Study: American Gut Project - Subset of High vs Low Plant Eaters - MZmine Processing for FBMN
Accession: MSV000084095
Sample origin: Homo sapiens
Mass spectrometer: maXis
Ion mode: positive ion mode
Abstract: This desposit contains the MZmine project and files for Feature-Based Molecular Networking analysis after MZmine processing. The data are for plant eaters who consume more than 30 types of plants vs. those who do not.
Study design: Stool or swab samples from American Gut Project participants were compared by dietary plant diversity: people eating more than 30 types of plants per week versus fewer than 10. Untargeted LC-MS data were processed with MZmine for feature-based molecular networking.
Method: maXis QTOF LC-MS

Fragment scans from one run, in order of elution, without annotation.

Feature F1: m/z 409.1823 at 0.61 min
349.183	86;
407.188	556;
409.182	999

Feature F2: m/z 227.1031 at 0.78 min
83.086	69;
91.957	64;
100.987	56;
119.049	64;
119.975	56;
120.079	57;
124.975	44;
127.073	56;
136.029	59;
136.939	54;
139.107	59;
143.005	100;
148.943	57;
152.057	71;
154.944	66;
160.973	66;
161.059	54;
162.929	44;
181.036	166;
181.948	125;
184.965	46;
186.958	158;
191.181	53;
204.968	136;
207.053	161;
209.047	49;
223.050	56;
227.103	999

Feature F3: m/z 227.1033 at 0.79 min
93.954	27;
97.065	32;
120.043	38;
124.992	37;
139.062	34;
143.956	30;
145.010	44;
145.936	34;
148.057	34;
159.010	24;
161.063	90;
161.970	34;
163.030	49;
174.068	60;
179.025	26;
179.955	26;
181.035	45;
181.949	111;
183.080	71;
186.952	28;
199.046	27;
204.967	59;
205.090	144;
207.051	101;
210.883	27;
217.106	25;
225.059	60;
227.102	999

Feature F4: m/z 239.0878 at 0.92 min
89.056	67;
95.085	74;
116.068	52;
138.962	45;
153.042	76;
176.985	63;
177.111	83;
203.918	81;
205.923	103;
211.932	58;
214.928	63;
215.018	108;
215.889	63;
234.933	65;
239.090	999

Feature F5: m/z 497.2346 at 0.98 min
81.067	23;
117.066	22;
163.994	31;
165.111	24;
197.042	20;
203.964	24;
211.148	26;
227.060	26;
230.150	22;
249.157	22;
251.078	59;
277.094	21;
335.163	28;
336.847	24;
359.895	24;
366.867	22;
379.122	28;
386.940	32;
397.093	20;
413.057	32;
437.238	63;
448.201	23;
453.198	60;
459.378	28;
479.248	22;
495.162	23;
495.239	538;
497.236	999

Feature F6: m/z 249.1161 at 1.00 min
98.094	70;
100.027	67;
119.002	60;
124.993	40;
133.969	30;
137.013	44;
138.000	35;
145.019	39;
152.058	47;
161.068	154;
181.035	54;
186.052	65;
191.026	55;
192.060	39;
207.040	40;
208.979	52;
209.055	72;
219.982	40;
222.906	72;
224.917	70;
226.041	54;
226.953	54;
233.071	72;
249.115	999

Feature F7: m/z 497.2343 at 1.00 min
136.067	18;
137.059	35;
156.076	17;
179.069	24;
190.088	17;
226.053	14;
233.120	24;
238.005	19;
241.936	15;
265.088	22;
267.960	18;
303.176	20;
327.098	22;
339.214	22;
350.254	27;
381.929	20;
398.016	18;
402.941	17;
425.144	15;
428.776	18;
437.229	112;
456.274	17;
495.084	24;
495.241	479;
497.235	999

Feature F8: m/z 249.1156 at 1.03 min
127.048	61;
145.017	65;
159.097	61;
161.013	33;
161.061	50;
163.024	33;
181.035	113;
182.078	45;
183.921	65;
185.925	35;
187.087	52;
198.026	98;
198.934	43;
199.179	60;
200.005	43;
203.936	118;
207.053	143;
208.049	61;
210.992	48;
226.927	43;
227.106	61;
231.130	55;
232.121	57;
233.069	71;
236.054	27;
249.116	999

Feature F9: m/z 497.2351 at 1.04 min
133.106	20;
155.049	14;
169.877	23;
205.031	14;
343.144	16;
437.233	102;
438.228	21;
449.186	17;
495.168	19;
495.240	442;
497.233	999

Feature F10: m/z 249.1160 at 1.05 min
109.101	44;
126.042	53;
131.013	43;
134.093	46;
141.070	44;
146.907	43;
154.152	40;
157.049	30;
160.910	53;
161.065	70;
163.026	113;
174.980	29;
179.001	36;
181.033	20;
183.076	54;
185.927	54;
189.053	63;
195.132	35;
201.928	44;
207.002	26;
207.049	78;
209.949	41;
219.078	53;
225.060	49;
228.109	46;
233.062	24;
249.116	999

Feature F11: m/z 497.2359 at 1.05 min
186.998	27;
295.024	29;
351.089	24;
429.882	26;
437.232	111;
495.239	787;
497.237	999

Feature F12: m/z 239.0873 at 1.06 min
89.062	127;
114.948	92;
179.901	89;
188.051	81;
188.924	95;
202.029	108;
206.935	65;
229.931	38;
239.086	999

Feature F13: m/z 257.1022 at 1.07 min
83.069	143;
97.064	103;
125.025	207;
147.038	657;
150.986	103;
151.097	139;
152.986	147;
156.038	135;
157.022	127;
160.046	386;
178.998	135;
179.034	179;
182.058	239;
191.999	111;
205.016	541;
205.067	159;
205.092	135;
206.020	179;
217.089	111;
227.094	179;
235.100	259;
238.103	119;
239.993	179;
248.027	127;
248.921	119;
249.035	219;
251.036	115;
257.105	999

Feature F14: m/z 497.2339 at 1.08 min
437.236	75;
495.239	613;
497.236	999

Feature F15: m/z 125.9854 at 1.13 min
78.997	166;
84.959	999;
86.536	62;
102.971	108;
119.641	81

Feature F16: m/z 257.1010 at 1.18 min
89.060	376;
97.098	132;
107.088	163;
108.093	115;
125.024	203;
129.971	122;
132.956	125;
133.086	125;
139.033	207;
147.037	569;
149.958	125;
152.105	129;
157.011	125;
160.040	142;
160.988	115;
163.145	139;
177.060	125;
178.999	349;
182.056	542;
202.996	146;
204.070	843;
205.014	433;
205.070	125;
223.022	271;
235.094	491;
249.037	366;
252.954	149;
257.103	999

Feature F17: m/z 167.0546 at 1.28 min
84.959	999;
85.946	53;
85.966	92;
91.054	57;
102.970	202;
124.975	71;
125.985	181;
137.061	61;
144.003	67;
149.091	102;
151.022	37;
156.976	49;
162.008	135

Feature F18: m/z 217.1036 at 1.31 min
113.961	153;
123.045	141;
127.032	129;
133.920	85;
146.100	117;
169.928	201;
176.995	145;
177.040	68;
185.230	85;
192.996	137;
194.933	117;
217.103	999

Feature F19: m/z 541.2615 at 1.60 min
293.150	34;
481.258	128;
482.262	35;
539.188	27;
539.269	811;
541.261	999

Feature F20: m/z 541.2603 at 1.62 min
97.098	46;
215.073	35;
225.097	36;
239.114	26;
349.989	24;
394.805	28;
446.867	30;
470.055	30;
481.266	126;
482.259	26;
507.093	29;
511.299	24;
539.265	773;
541.264	999

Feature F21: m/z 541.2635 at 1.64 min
83.046	41;
108.954	22;
200.768	24;
260.841	20;
378.999	27;
420.944	25;
470.552	23;
474.056	21;
481.263	98;
482.273	22;
539.269	645;
541.259	999

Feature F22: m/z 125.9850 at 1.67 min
84.958	999;
93.971	46;
102.944	168

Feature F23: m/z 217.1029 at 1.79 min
76.928	111;
82.959	115;
105.067	132;
118.918	108;
130.088	104;
145.086	38;
151.000	178;
154.943	178;
157.143	125;
158.971	139;
166.000	104;
188.930	181;
194.943	70;
217.100	999

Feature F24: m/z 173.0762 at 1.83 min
84.959	999;
90.902	391;
97.990	478;
102.968	470;
108.047	232;
114.946	181;
121.970	188;
122.009	203;
124.008	203;
127.098	224;
130.964	188;
133.924	159;
136.070	224;
144.983	290;
145.076	355;
148.972	210;
149.939	138;
150.015	854;
150.073	217;
155.078	145;
156.133	210;
161.076	232;
166.954	195;
167.946	188;
173.074	659

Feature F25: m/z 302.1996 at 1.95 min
116.964	240;
119.071	298;
120.083	152;
130.999	115;
153.070	146;
159.071	115;
174.982	190;
179.002	247;
187.074	122;
189.991	115;
194.945	125;
204.074	139;
207.052	115;
211.095	115;
228.900	139;
235.916	146;
243.088	132;
243.121	146;
246.134	599;
247.135	169;
255.043	119;
259.147	135;
264.917	129;
279.032	122;
283.110	132;
295.869	122;
300.196	311;
302.197	999

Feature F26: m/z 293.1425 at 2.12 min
77.035	39;
95.082	39;
100.966	31;
124.991	36;
139.048	29;
141.067	29;
144.046	31;
145.016	74;
148.158	49;
161.072	57;
163.026	94;
166.090	44;
181.036	41;
189.045	92;
207.056	28;
213.970	33;
220.840	34;
225.067	28;
230.075	36;
233.066	53;
245.968	38;
249.118	66;
251.076	134;
263.904	31;
264.878	39;
271.130	57;
275.165	54;
293.143	999

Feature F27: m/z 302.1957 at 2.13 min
116.962	69;
117.056	81;
118.063	107;
119.070	119;
133.079	100;
138.035	50;
145.087	51;
147.040	128;
160.048	128;
160.102	59;
173.070	52;
174.988	59;
175.068	67;
176.058	54;
178.998	147;
201.074	55;
203.091	148;
204.072	214;
205.015	74;
216.113	75;
229.107	56;
235.086	58;
246.132	623;
247.144	141;
249.035	86;
259.151	100;
300.197	67;
302.196	999

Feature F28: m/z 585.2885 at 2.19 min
525.287	135;
526.290	41;
583.291	739;
585.288	999

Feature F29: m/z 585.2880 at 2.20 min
525.288	119;
526.292	44;
583.294	685;
585.288	999

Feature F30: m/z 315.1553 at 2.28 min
90.063	15;
110.102	14;
120.079	24;
133.088	30;
137.010	11;
142.090	12;
145.018	32;
151.067	11;
161.066	39;
163.028	47;
166.089	22;
174.070	30;
181.037	51;
183.076	47;
189.043	56;
196.087	19;
207.054	94;
218.097	12;
225.068	41;
227.105	19;
233.071	49;
234.072	18;
251.079	122;
271.127	12;
277.093	40;
293.139	40;
295.104	26;
315.156	999

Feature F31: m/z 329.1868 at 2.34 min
87.041	63;
89.059	999;
91.060	48;
131.071	48;
133.085	450;
134.087	64;
137.037	44;
144.076	499;
166.090	227;
174.063	44;
176.070	41;
177.111	267;
184.059	41;
188.033	52;
190.049	41;
191.062	49;
191.093	49;
193.068	49;
203.062	126;
204.069	150;
205.079	162;
215.090	39;
231.053	273;
231.091	74;
245.107	235;
265.165	52;
268.138	41;
288.150	102

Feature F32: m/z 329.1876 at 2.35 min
89.059	999;
122.061	41;
133.085	411;
134.089	56;
144.078	217;
166.089	165;
174.071	43;
176.077	65;
177.111	174;
188.102	45;
189.048	80;
191.065	34;
203.061	160;
204.067	58;
205.078	78;
221.136	56;
227.096	35;
231.056	245;
231.091	52;
245.106	230;
265.163	40;
268.145	47;
283.174	97;
284.174	33;
288.149	135

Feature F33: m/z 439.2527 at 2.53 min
89.058	999;
102.069	57;
107.068	47;
111.073	34;
124.077	56;
127.039	39;
133.084	698;
144.076	161;
155.071	56;
166.090	228;
175.097	88;
177.110	185;
182.089	39;
186.841	31;
188.105	39;
199.124	42;
221.139	125;
231.055	43;
232.136	40;
283.173	68;
303.147	41;
409.187	31;
437.237	150

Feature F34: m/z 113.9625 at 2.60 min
90.947	777;
99.004	134;
113.964	999

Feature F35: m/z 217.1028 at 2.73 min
90.015	132;
106.088	96;
121.097	132;
138.100	116;
139.115	99;
158.078	99;
166.940	106;
168.220	46;
192.953	83;
198.977	119;
199.114	169;
217.100	999

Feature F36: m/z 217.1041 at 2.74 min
101.093	770;
117.050	791;
127.071	666;
130.062	874;
132.955	500;
138.059	999;
145.081	749;
159.089	666;
199.186	458;
207.126	645

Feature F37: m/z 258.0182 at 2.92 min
79.053	138;
83.083	60;
111.041	62;
121.104	64;
125.017	60;
130.076	57;
134.999	64;
136.012	90;
137.021	94;
145.100	58;
147.034	64;
147.114	60;
153.130	79;
158.976	79;
160.971	113;
163.150	87;
165.042	58;
181.156	100;
188.966	64;
197.043	75;
197.153	55;
200.104	55;
223.168	104;
238.188	62;
240.188	72;
241.192	62;
250.157	74;
258.017	999

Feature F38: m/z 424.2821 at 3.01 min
85.031	37;
115.053	36;
157.097	42;
201.098	30;
230.115	46;
231.119	37;
239.193	29;
243.139	32;
244.131	52;
245.140	43;
265.134	33;
277.001	44;
293.177	34;
296.196	46;
326.205	34;
342.798	32;
353.240	83;
354.244	40;
369.241	56;
370.243	42;
371.255	93;
388.251	52;
405.278	72;
408.256	63;
417.152	65;
422.173	38;
422.219	80;
424.282	999

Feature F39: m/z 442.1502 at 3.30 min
118.064	53;
131.071	67;
146.094	61;
158.976	266;
160.973	156;
161.072	145;
174.090	76;
189.078	113;
196.103	60;
203.093	115;
204.096	56;
205.112	88;
215.095	54;
256.004	396;
257.140	56;
257.999	229;
325.095	125;
326.096	62;
336.144	74;
352.119	999;
353.117	402;
354.117	164;
361.124	681;
362.125	397;
363.123	94;
392.210	49;
430.218	69;
440.314	53

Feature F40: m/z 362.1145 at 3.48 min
100.071	80;
119.076	121;
122.997	151;
126.061	80;
128.048	106;
132.953	86;
135.086	129;
148.081	90;
158.975	696;
160.972	330;
161.066	211;
163.059	119;
186.968	223;
189.071	207;
190.091	113;
203.084	119;
220.096	377;
221.102	88;
231.126	156;
243.125	115;
243.158	217;
256.003	285;
257.997	149;
312.024	82;
326.083	127;
352.111	115;
353.110	999;
354.111	434

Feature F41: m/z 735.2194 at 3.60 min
119.070	55;
144.077	55;
146.094	57;
158.976	70;
174.088	87;
186.971	46;
189.076	47;
203.093	61;
215.091	65;
256.002	154;
258.001	120;
273.101	48;
322.172	42;
329.146	55;
336.145	79;
338.159	104;
348.179	108;
364.175	103;
365.123	101;
376.176	288;
377.177	77;
394.185	239;
395.188	59;
402.193	81;
422.183	305;
423.186	85;
733.482	49;
735.222	999

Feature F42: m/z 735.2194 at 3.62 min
118.064	82;
148.076	112;
160.972	73;
174.090	77;
192.102	87;
203.096	70;
215.091	126;
218.116	75;
256.003	153;
258.000	222;
322.172	63;
336.147	67;
338.159	87;
348.180	154;
364.180	118;
365.183	80;
376.175	439;
377.179	74;
390.191	82;
394.184	117;
402.195	65;
403.191	73;
411.252	86;
422.182	330;
466.668	126;
733.209	67;
733.472	173;
735.219	999

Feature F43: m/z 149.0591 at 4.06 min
95.047	115;
105.032	112;
124.966	101;
149.061	999

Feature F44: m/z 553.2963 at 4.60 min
133.098	40;
465.243	33;
493.275	67;
494.277	39;
551.354	999;
553.298	634

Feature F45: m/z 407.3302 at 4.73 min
81.071	152;
93.069	101;
95.083	151;
109.100	80;
121.098	89;
135.114	61;
137.094	86;
145.102	116;
147.117	103;
149.135	74;
157.100	80;
158.107	107;
163.106	74;
163.146	80;
171.116	72;
173.131	93;
175.145	73;
203.185	68;
227.178	84;
229.212	59;
241.198	62;
243.180	93;
255.206	109;
257.188	100;
269.225	68;
271.207	71;
283.206	120;
407.332	999

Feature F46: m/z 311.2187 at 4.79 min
81.068	83;
83.087	113;
85.098	83;
86.095	99;
87.037	105;
97.987	50;
101.058	63;
111.117	99;
121.099	77;
124.018	85;
124.117	74;
132.084	83;
151.145	88;
165.071	138;
165.123	61;
168.143	127;
177.128	74;
195.015	72;
195.140	83;
230.133	96;
249.255	80;
264.268	72;
267.237	72;
278.003	88;
294.277	58;
295.259	72;
309.199	58;
311.214	999

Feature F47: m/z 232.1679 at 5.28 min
95.084	41;
144.037	27;
166.844	24;
168.078	39;
181.874	24;
200.102	88;
201.110	44;
216.138	178;
217.152	102;
232.168	999

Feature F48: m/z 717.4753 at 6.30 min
79.053	12;
81.030	16;
82.074	13;
86.097	12;
94.071	14;
145.091	16;
171.137	36;
173.097	13;
175.130	16;
189.168	13;
198.108	15;
219.175	13;
264.270	13;
265.266	12;
311.290	34;
312.299	35;
312.350	16;
345.151	20;
407.195	17;
433.205	13;
466.276	13;
489.269	14;
501.459	13;
629.439	13;
659.471	76;
660.474	56;
715.513	19;
717.475	999

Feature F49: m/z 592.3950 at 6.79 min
150.067	115;
151.073	734;
152.077	69;
191.105	122;
192.109	36;
416.306	32;
416.365	999;
417.366	239;
418.379	38;
592.393	30

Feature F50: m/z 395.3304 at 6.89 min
81.067	133;
83.085	720;
95.085	126;
115.055	117;
123.117	333;
125.131	999;
131.084	209;
142.076	144;
155.086	178;
159.116	155;
179.087	175;
185.132	155;
209.133	130;
211.148	146;
213.160	164;
223.146	198;
251.178	434;
253.194	173;
269.188	270;
311.236	207;
325.252	158;
375.310	166;
376.304	119;
377.319	241;
378.328	144;
393.204	234;
393.334	268;
395.336	970

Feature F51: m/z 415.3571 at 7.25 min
79.054	270;
93.072	194;
94.061	125;
98.068	133;
105.074	152;
107.084	243;
119.085	133;
121.084	133;
143.083	144;
150.098	258;
151.148	133;
159.113	216;
161.134	186;
169.108	129;
172.118	156;
173.149	163;
177.125	140;
177.166	194;
191.114	205;
194.110	133;
211.158	129;
253.200	125;
258.190	129;
290.219	144;
397.358	361;
398.330	247;
413.379	125;
415.357	999
